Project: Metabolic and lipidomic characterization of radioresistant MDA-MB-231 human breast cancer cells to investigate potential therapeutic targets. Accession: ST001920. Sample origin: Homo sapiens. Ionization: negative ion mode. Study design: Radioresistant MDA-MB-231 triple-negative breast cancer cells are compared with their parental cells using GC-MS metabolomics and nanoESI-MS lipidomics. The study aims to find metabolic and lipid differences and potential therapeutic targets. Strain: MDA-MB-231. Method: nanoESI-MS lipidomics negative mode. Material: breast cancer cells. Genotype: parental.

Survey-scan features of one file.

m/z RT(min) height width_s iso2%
641.1 1.03 2.8e3 8 -
559.4 1.03 4.5e3 6 -
596.6 1.03 3.9e3 1 -
719.6 1.03 3.6e3 2 -
598.1 1.03 3.1e3 1 -
590.4 1.03 2.6e3 2 -
638.0 1.03 2.3e3 4 -
808.5 1.03 4.8e3 19 -
558.4 1.03 4.4e3 6 -
556.9 1.03 4.2e3 7 -
614.2 1.03 3.7e3 4 -
618.1 1.03 3.6e3 4 -
617.4 1.03 3.0e3 2 -
1067.7 1.03 3.0e3 6 -
1041.3 1.03 2.5e3 6 -
640.5 1.03 2.4e3 3 -
1030.6 1.03 2.3e3 6 -
484.2 1.03 2.2e3 6 -
535.8 1.03 5.1e3 3 -
748.5 1.03 4.6e3 6 -
747.8 1.03 4.5e3 1 -
579.1 1.03 3.1e3 10 -
832.1 1.03 2.6e3 6 -
857.5 1.03 2.6e3 2 -
1038.4 1.03 2.5e3 7 -
641.2 1.03 2.5e3 6 -
511.3 1.04 4.0e3 2 -
640.0 1.04 3.4e3 7 -
589.1 1.04 3.3e3 10 -
1067.5 1.04 2.8e3 7 -
613.3 1.04 3.7e3 6 -
576.0 1.04 3.5e3 6 -
862.6 1.04 2.7e3 7 -
557.6 1.04 2.4e3 3 -
550.1 1.04 4.0e3 1 -
508.7 1.04 3.8e3 4 -
864.7 1.04 3.7e3 8 -
883.6 1.04 3.4e3 5 -
540.1 1.04 3.1e3 14 -
600.0 1.04 3.0e3 5 -
806.2 1.04 2.7e3 3 -
1063.6 1.04 2.2e3 7 -
608.4 1.04 5.6e3 3 -
834.5 1.04 3.3e3 13 -
569.2 1.04 3.1e3 7 -
567.6 1.04 2.9e3 2 -
533.1 1.04 2.9e3 10 -
837.6 1.04 2.8e3 7 -
578.2 1.05 5.5e3 4 -
818.3 1.05 4.6e3 6 -
590.1 1.05 4.3e3 6 -
758.2 1.05 4.0e3 2 -
595.7 1.05 3.0e3 1 -
614.4 1.05 2.7e3 2 -
831.9 1.05 2.6e3 9 -
614.6 1.05 2.5e3 2 -
628.2 1.05 2.4e3 6 -
638.2 1.05 2.2e3 8 -
845.4 1.05 2.2e3 2 -
609.9 1.05 4.3e3 2 -
591.1 1.05 3.7e3 15 -
639.5 1.05 2.3e3 5 -
805.5 1.05 3.9e3 7 -
560.0 1.05 3.9e3 21 -
550.4 1.05 3.8e3 3 -
597.9 1.05 2.8e3 5 -
533.1 1.05 2.7e3 15 -
642.1 1.05 2.4e3 8 -
588.6 1.05 2.4e3 5 -
1041.2 1.05 2.3e3 3 -
886.6 1.05 5.6e3 7 -
583.7 1.05 4.1e3 3 -
576.1 1.05 3.9e3 5 -
1055.7 1.05 2.4e3 2 -
623.2 1.05 2.3e3 11 -
1070.2 1.05 2.3e3 6 -
561.4 1.05 5.3e3 1 -
775.7 1.05 3.0e3 1 -
580.8 1.05 2.8e3 7 -
631.8 1.05 2.6e3 8 -
623.1 1.05 2.5e3 5 -
624.3 1.05 2.4e3 3 -
591.3 1.06 4.3e3 6 -
632.9 1.06 3.4e3 10 -
593.3 1.06 3.2e3 9 -
750.5 1.06 2.6e3 8 -
859.6 1.06 2.6e3 2 -
812.6 1.06 2.5e3 10 -
816.4 1.06 2.2e3 7 -
582.4 1.06 5.2e3 17 -
592.3 1.06 4.4e3 3 -
588.2 1.06 3.9e3 8 -
593.3 1.06 3.9e3 5 -
889.4 1.06 3.4e3 5 -
831.3 1.06 3.3e3 2 -
775.6 1.06 3.3e3 8 -
576.4 1.06 2.9e3 3 -
1064.4 1.06 2.6e3 9 -
837.6 1.06 2.6e3 6 -
641.8 1.06 2.5e3 3 -
